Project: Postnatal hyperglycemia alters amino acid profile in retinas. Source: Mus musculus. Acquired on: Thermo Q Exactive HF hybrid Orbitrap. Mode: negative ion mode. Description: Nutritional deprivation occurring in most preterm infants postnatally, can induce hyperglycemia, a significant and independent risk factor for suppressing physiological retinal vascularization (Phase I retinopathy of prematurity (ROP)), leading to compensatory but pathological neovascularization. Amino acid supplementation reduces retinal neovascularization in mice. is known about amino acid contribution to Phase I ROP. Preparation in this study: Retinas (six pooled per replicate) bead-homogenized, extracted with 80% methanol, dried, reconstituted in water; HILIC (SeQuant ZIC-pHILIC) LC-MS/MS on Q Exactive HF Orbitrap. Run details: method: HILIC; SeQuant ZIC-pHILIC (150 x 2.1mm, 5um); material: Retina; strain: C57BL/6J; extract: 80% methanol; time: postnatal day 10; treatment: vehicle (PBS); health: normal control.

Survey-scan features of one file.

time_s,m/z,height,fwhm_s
679,362.0770,5.8e4,11
679,124.1039,4.3e4,12
679,127.8960,3.8e4,102
679,298.0231,3.6e4,12
679,133.8884,3.3e4,20
679,99.0439,3.1e4,15
679,123.6265,3.1e4,9
679,187.0000,2.7e4,31
679,123.6252,2.6e4,9
679,356.9754,2.6e4,20
679,100.5649,2.1e4,24
679,115.4442,2.1e4,26
679,69.8365,1.3e4,23
680,543.0408,9.2e4,10
680,207.9888,8.3e4,24
680,81.9519,7.0e4,12
680,222.8843,6.6e4,20
680,379.0683,5.8e4,15
680,365.1348,5.0e4,21
680,272.9992,4.9e4,18
680,681.1202,4.4e4,13
680,124.3860,4.2e4,18
680,806.1354,4.1e4,9
680,305.9812,3.9e4,12
680,376.0320,3.4e4,8
680,279.3464,2.8e4,25
680,226.2710,2.8e4,31
680,353.5467,2.5e4,34
680,88.3877,1.8e4,13
680,69.8372,1.8e4,31
682,556.1057,1.0e5,12
682,418.0260,8.4e4,12
682,106.9795,8.0e4,16
682,271.0793,5.0e4,13
682,151.9812,4.8e4,14
682,293.0113,4.7e4,13
682,123.6274,4.5e4,17
682,668.0552,3.4e4,7
682,936.6033,3.4e4,16
682,187.0011,2.5e4,24
